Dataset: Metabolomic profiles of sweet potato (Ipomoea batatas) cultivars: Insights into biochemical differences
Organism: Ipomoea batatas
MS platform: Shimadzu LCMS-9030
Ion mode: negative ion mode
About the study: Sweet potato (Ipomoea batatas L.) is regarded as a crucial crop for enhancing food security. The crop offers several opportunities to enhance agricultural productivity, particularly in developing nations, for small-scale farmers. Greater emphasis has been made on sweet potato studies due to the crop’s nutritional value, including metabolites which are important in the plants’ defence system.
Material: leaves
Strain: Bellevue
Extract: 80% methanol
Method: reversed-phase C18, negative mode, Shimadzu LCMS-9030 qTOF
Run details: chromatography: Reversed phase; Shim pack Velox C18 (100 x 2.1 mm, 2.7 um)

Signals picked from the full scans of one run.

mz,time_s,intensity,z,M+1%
378.068,105,1.6e3,-,-
366.005,106,1.5e3,-,-
409.077,106,1.9e3,1,27
627.158,107,3.2e3,-,-
505.152,107,1.1e3,-,-
408.076,108,2.8e3,-,-
628.162,108,1.5e3,-,-
541.120,108,1.1e3,-,-
559.103,108,9.8e2,-,-
238.072,108,9.1e2,-,-
653.177,108,1.9e3,-,-
498.132,108,9.5e2,-,-
366.999,109,1.3e3,-,-
519.113,109,2.3e3,-,-
443.120,109,2.1e3,-,-
137.024,110,2.8e3,-,-
311.184,110,1.3e3,-,-
790.215,111,1.8e3,-,-
529.118,111,2.3e3,-,-
463.136,111,1.1e3,-,-
498.112,112,1.3e3,-,-
773.216,112,1.7e3,-,-
369.032,113,1.6e3,-,-
313.083,113,1.1e3,-,-
515.141,114,3.6e3,1,27
380.069,115,1.1e3,-,-
645.145,115,1.5e3,-,-
763.211,116,2.8e3,1,47
525.125,116,9.0e2,-,-
396.055,117,1.4e3,-,-
229.156,118,1.0e3,-,-
319.088,118,1.0e3,-,-
498.134,118,1.1e3,-,-
489.100,119,2.8e3,-,-
488.106,119,1.9e3,-,-
514.121,119,1.3e3,-,-
343.099,120,1.5e3,-,-
335.078,120,1.4e3,-,-
344.100,121,1.1e3,-,-
291.077,121,9.1e2,-,-
